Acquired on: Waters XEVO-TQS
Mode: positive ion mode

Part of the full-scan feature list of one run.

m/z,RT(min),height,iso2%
130.262,8.41,7.6e6,-
197.276,8.41,6.8e6,-
578.170,8.41,6.7e6,-
199.004,8.41,6.6e6,-
577.786,8.41,6.0e6,-
577.722,8.41,5.5e6,-
578.362,8.41,5.3e6,-
75.026,8.41,5.3e6,-
577.658,8.41,5.3e6,-
129.558,8.41,5.1e6,-
164.249,8.41,4.6e6,-
143.063,8.41,4.1e6,-
183.579,8.41,3.8e6,-
114.837,8.41,3.7e6,-
197.980,8.45,2.4e7,-
195.356,8.45,2.3e7,-
197.660,8.45,2.2e7,-
197.532,8.45,1.8e7,-
197.404,8.45,1.4e7,-
196.700,8.45,1.0e7,-
130.134,8.45,6.4e6,-
174.298,8.45,4.4e6,-
132.887,8.45,4.3e6,-
188.891,8.45,4.0e6,-
139.223,8.45,3.6e6,-
196.060,8.48,6.2e7,-
197.852,8.48,2.5e7,-
198.684,8.48,5.6e6,-
98.324,8.48,4.3e6,-
189.083,8.48,4.0e6,-
182.811,8.48,3.8e6,-
188.827,8.48,3.6e6,-
189.211,8.48,3.5e6,-
197.596,8.51,2.2e7,-
607.869,8.51,8.5e6,-
607.933,8.51,8.4e6,-
608.125,8.51,8.2e6,-
608.253,8.51,7.9e6,-
608.061,8.51,7.5e6,-
198.364,8.51,7.5e6,-
607.805,8.51,7.0e6,-
607.997,8.51,6.8e6,-
608.317,8.51,5.5e6,-
608.573,8.51,5.4e6,-
180.506,8.51,4.5e6,-
206.941,8.51,4.1e6,-
183.899,8.51,3.9e6,-
121.238,8.51,3.6e6,-
196.572,8.55,9.0e6,-
199.068,8.55,6.5e6,-
182.747,8.55,5.3e6,-
138.839,8.55,4.4e6,-
385.771,8.55,4.2e6,-
138.583,8.55,3.5e6,-
163.993,8.58,6.7e6,-
129.878,8.58,6.5e6,-
198.428,8.58,5.8e6,-
157.337,8.58,4.7e6,-
217.757,8.58,4.5e6,-
142.807,8.58,3.6e6,-
195.996,8.62,6.5e7,-
387.755,8.62,4.7e7,-
388.139,8.62,4.7e7,-
388.075,8.62,4.4e7,-
387.883,8.62,4.4e7,-
388.011,8.62,4.3e7,-
387.819,8.62,4.1e7,-
388.203,8.62,4.1e7,-
387.947,8.62,4.0e7,-
388.267,8.62,3.8e7,-
387.691,8.62,3.8e7,-
387.563,8.62,3.5e7,-
387.627,8.62,3.4e7,-
388.331,8.62,3.4e7,-
388.395,8.62,2.9e7,-
387.499,8.62,2.2e7,-
198.108,8.62,2.2e7,-
198.172,8.62,2.0e7,-
388.587,8.62,1.6e7,-
388.523,8.62,1.6e7,-
370.922,8.62,1.1e7,-
114.901,8.62,5.1e6,-
295.076,8.62,4.1e6,-
196.124,8.65,6.0e7,-
196.316,8.65,2.7e7,-
198.236,8.65,1.7e7,-
196.828,8.65,1.0e7,-
386.027,8.65,4.5e6,-
195.676,8.68,6.2e7,-
196.188,8.68,5.8e7,-
197.148,8.68,1.0e7,-
130.070,8.68,6.8e6,-
74.898,8.68,5.0e6,-
218.590,8.68,4.8e6,-
75.154,8.68,4.6e6,-
142.935,8.68,4.4e6,-
195.804,8.72,6.7e7,-
195.484,8.72,4.8e7,-
196.764,8.72,1.1e7,-
197.020,8.72,1.0e7,-
125.014,8.72,7.3e6,-
208.989,8.72,6.3e6,-
199.196,8.72,5.4e6,-
164.185,8.72,5.2e6,-
74.706,8.72,5.0e6,-
128.790,8.72,3.9e6,-
197.788,8.75,2.4e7,-
197.468,8.75,2.0e7,-
248.992,8.75,1.6e7,-
227.742,8.75,1.5e7,-
248.672,8.75,1.3e7,-
249.120,8.75,1.2e7,-
248.480,8.75,1.0e7,-
285.283,8.75,9.1e6,-
208.861,8.75,8.1e6,-
124.758,8.75,7.8e6,-
228.510,8.75,5.9e6,-
226.398,8.75,4.9e6,-
294.692,8.75,4.5e6,-
60.753,8.75,3.8e6,-
227.038,8.79,1.2e8,-
227.166,8.79,1.2e8,-
227.102,8.79,1.2e8,-
226.974,8.79,1.1e8,-
226.910,8.79,1.1e8,-
226.846,8.79,1.1e8,-
226.782,8.79,1.0e8,-
227.230,8.79,1.0e8,-
227.294,8.79,9.8e7,-
226.654,8.79,9.2e7,-
226.718,8.79,8.9e7,-
226.590,8.79,7.5e7,-
227.358,8.79,7.4e7,-
226.526,8.79,6.5e7,-
227.422,8.79,5.2e7,-
227.486,8.79,2.9e7,-
227.550,8.79,2.3e7,-
227.614,8.79,1.7e7,-
228.126,8.79,1.7e7,-
228.190,8.79,1.6e7,-
227.998,8.79,1.6e7,-
227.934,8.79,1.6e7,-
228.062,8.79,1.5e7,-
248.736,8.79,1.5e7,-
227.806,8.79,1.4e7,-
227.870,8.79,1.4e7,-
228.254,8.79,1.4e7,-
227.678,8.79,1.4e7,-
249.056,8.79,1.3e7,-
249.184,8.79,1.3e7,-
248.800,8.79,1.3e7,-
228.318,8.79,1.3e7,-
248.864,8.79,1.3e7,-
248.928,8.79,1.2e7,-
248.608,8.79,1.2e7,-
284.899,8.79,1.1e7,-
284.963,8.79,1.1e7,-
196.892,8.79,1.1e7,-
284.579,8.79,1.0e7,-
249.248,8.79,9.8e6,-
228.382,8.79,9.7e6,-
285.091,8.79,9.5e6,-
285.027,8.79,9.4e6,-
248.544,8.79,9.4e6,-
125.142,8.79,9.3e6,-
197.084,8.79,9.0e6,-
284.707,8.79,9.0e6,-
285.155,8.79,8.8e6,-
284.835,8.79,8.7e6,-
284.643,8.79,8.6e6,-
124.886,8.79,8.3e6,-
249.312,8.79,8.2e6,-
208.925,8.79,8.1e6,-
284.771,8.79,7.7e6,-
125.078,8.79,7.5e6,-
285.219,8.79,7.5e6,-
124.566,8.79,7.4e6,-
249.376,8.79,7.2e6,-
209.053,8.79,6.7e6,-
178.202,8.79,6.5e6,-
125.270,8.79,6.4e6,-
208.797,8.79,6.3e6,-
208.669,8.79,6.1e6,-
209.245,8.79,6.0e6,-
208.733,8.79,5.6e6,-
294.756,8.79,5.5e6,-
125.334,8.79,5.3e6,-
174.298,8.79,5.1e6,-
209.181,8.79,4.7e6,-
117.525,8.79,4.5e6,-
117.589,8.79,4.4e6,-
124.502,8.79,4.4e6,-
226.462,8.82,2.8e7,-
182.235,8.82,1.9e7,-
182.107,8.82,1.9e7,-
181.787,8.82,1.7e7,-
181.595,8.82,1.4e7,-
124.822,8.82,1.0e7,-
124.950,8.82,8.9e6,-
124.694,8.82,8.8e6,-
604.540,8.82,7.3e6,-
124.630,8.82,6.7e6,-
177.306,8.82,6.3e6,-
118.293,8.82,6.3e6,-
129.558,8.82,5.3e6,-
189.147,8.82,5.0e6,-
183.067,8.82,5.0e6,-
183.003,8.82,4.8e6,-
114.965,8.82,4.7e6,-
181.915,8.85,2.0e7,-
181.979,8.85,1.9e7,-
125.206,8.85,9.1e6,-
177.626,8.85,6.1e6,-
178.138,8.85,6.0e6,-
174.234,8.85,6.0e6,-
198.812,8.85,5.6e6,-
263.969,8.85,5.2e6,-
206.877,8.85,4.2e6,-
195.932,8.89,6.5e7,-
196.636,8.89,9.9e6,-
178.010,8.89,7.9e6,-
177.946,8.89,7.6e6,-
604.668,8.89,7.0e6,-
87.187,8.89,6.2e6,-
209.117,8.89,5.7e6,-
198.684,8.89,5.6e6,-
177.562,8.89,5.3e6,-
188.955,8.89,5.1e6,-
181.275,8.89,4.5e6,-
177.818,8.92,7.0e6,-
198.748,8.92,5.4e6,-
182.555,8.92,5.3e6,-
603.516,8.92,4.7e6,-
181.723,8.96,1.8e7,-
182.299,8.96,1.8e7,-
181.531,8.96,1.2e7,-
178.074,8.96,7.0e6,-
177.754,8.96,6.8e6,-
164.121,8.96,5.7e6,-
177.690,8.96,5.5e6,-
278.562,8.96,5.5e6,-
191.195,8.96,5.4e6,-
178.266,8.96,5.4e6,-
604.988,8.96,4.8e6,-
207.005,8.96,4.7e6,-
295.140,8.96,4.4e6,-
217.053,8.96,3.9e6,-
181.851,8.99,1.9e7,-
181.659,8.99,1.5e7,-
604.476,8.99,8.1e6,-
182.491,8.99,7.8e6,-
120.982,8.99,6.4e6,-
195.292,8.99,5.9e6,-
138.711,8.99,5.6e6,-
605.116,8.99,5.0e6,-
74.770,8.99,4.9e6,-
207.133,8.99,4.6e6,-
86.611,8.99,4.2e6,-
182.043,9.02,2.1e7,-
182.363,9.02,1.6e7,-
177.882,9.02,7.2e6,-
198.428,9.02,7.1e6,-
74.962,9.02,6.0e6,-
61.073,9.02,5.7e6,-
189.019,9.02,5.3e6,-
138.583,9.02,5.1e6,-
177.498,9.02,4.8e6,-
138.903,9.02,4.3e6,-
604.028,9.06,1.6e7,-
604.284,9.06,1.2e7,-
196.508,9.06,8.0e6,-
386.219,9.06,6.6e6,-
386.027,9.06,5.9e6,-
604.924,9.06,5.7e6,-
74.834,9.06,5.2e6,-
206.685,9.06,4.7e6,-
183.195,9.06,4.1e6,-
139.095,9.06,3.8e6,-
432.111,9.09,4.6e7,-
432.175,9.09,4.3e7,-
431.919,9.09,4.1e7,-
432.047,9.09,4.1e7,-
431.983,9.09,4.0e7,-
431.855,9.09,4.0e7,-
432.239,9.09,3.9e7,-
431.727,9.09,3.6e7,-
431.663,9.09,3.5e7,-
431.599,9.09,3.4e7,-
431.791,9.09,3.2e7,-
432.303,9.09,3.2e7,-
431.535,9.09,2.6e7,-
432.367,9.09,2.6e7,-
432.431,9.09,2.3e7,-
239.839,9.09,1.4e7,-
239.647,9.09,1.4e7,-
603.900,9.09,1.3e7,-
604.220,9.09,1.1e7,-
604.348,9.09,1.1e7,-
604.412,9.09,8.2e6,-
385.899,9.09,6.9e6,-
386.091,9.09,6.1e6,-
386.155,9.09,5.8e6,-
206.813,9.09,5.1e6,-
385.963,9.09,4.6e6,-
129.686,9.09,4.3e6,-
604.092,9.13,1.3e7,-
385.835,9.13,6.1e6,-
385.643,9.13,5.6e6,-
385.707,9.13,5.3e6,-
60.817,9.13,4.8e6,-
263.841,9.13,4.1e6,-
603.964,9.16,1.4e7,-
603.580,9.16,7.9e6,-
604.604,9.16,6.7e6,-
604.796,9.16,5.9e6,-
604.732,9.16,5.8e6,-
605.052,9.16,5.6e6,-
604.860,9.16,5.4e6,-
199.132,9.16,5.4e6,-
219.166,9.16,5.2e6,-
239.967,9.19,1.5e7,-
603.644,9.19,1.0e7,-
120.790,9.19,6.4e6,-
121.110,9.19,5.9e6,-
121.046,9.19,5.5e6,-
564.025,9.23,2.9e7,-
563.897,9.23,2.1e7,-
563.961,9.23,2.1e7,-
564.217,9.23,2.1e7,-
564.281,9.23,2.1e7,-
563.833,9.23,2.0e7,-
564.153,9.23,2.0e7,-
564.089,9.23,1.9e7,-
563.705,9.23,1.9e7,-
563.769,9.23,1.6e7,-
564.345,9.23,1.5e7,-
564.409,9.23,1.5e7,-
563.641,9.23,1.4e7,-
240.095,9.23,1.4e7,-
603.708,9.23,1.3e7,-
563.577,9.23,1.2e7,-
564.473,9.23,1.2e7,-
603.836,9.23,1.1e7,-
194.972,9.23,5.2e6,-
198.876,9.23,4.8e6,-
207.069,9.23,4.6e6,-
239.903,9.26,1.6e7,-
240.031,9.26,1.6e7,-
604.156,9.26,1.2e7,-
603.772,9.26,1.1e7,-
195.100,9.26,5.5e6,-
605.180,9.26,5.4e6,-
605.245,9.26,5.0e6,-
194.780,9.26,4.6e6,-
86.675,9.30,7.4e6,-
195.036,9.30,5.7e6,-
194.844,9.30,5.0e6,-
164.121,9.30,4.4e6,-
240.159,9.33,1.3e7,-
129.302,9.33,6.0e6,-
129.366,9.33,4.4e6,-
605.308,9.33,3.9e6,-
129.238,9.36,7.1e6,-
128.726,9.36,6.9e6,-
207.005,9.40,4.6e6,-
235.231,9.43,5.3e6,-
128.470,9.43,4.9e6,-
240.799,9.43,4.3e6,-
129.878,9.43,4.0e6,-
604.860,9.43,3.5e6,-
234.591,9.47,4.8e6,-
235.359,9.47,4.1e6,-
240.607,9.50,3.6e6,-
87.187,9.53,5.2e6,-
174.298,9.53,4.3e6,-
114.965,9.53,4.3e6,-
219.166,9.53,4.1e6,-
240.927,9.60,4.9e6,-
116.821,9.60,4.0e6,-
117.013,9.64,4.5e6,-
240.543,9.67,5.6e6,-
188.955,9.67,3.7e6,-
476.018,9.70,2.6e7,-
475.954,9.70,2.6e7,-
476.146,9.70,2.5e7,-
476.210,9.70,2.4e7,-
475.890,9.70,2.4e7,-
475.826,9.70,2.3e7,-
476.274,9.70,2.3e7,-
475.698,9.70,2.3e7,-
475.762,9.70,2.3e7,-
476.082,9.70,2.2e7,-
476.338,9.70,2.0e7,-
475.634,9.70,1.9e7,-
476.402,9.70,1.6e7,-
475.570,9.70,1.6e7,-
476.466,9.70,1.3e7,-
475.506,9.70,1.1e7,-
476.594,9.70,7.4e6,-
235.295,9.74,4.9e6,-
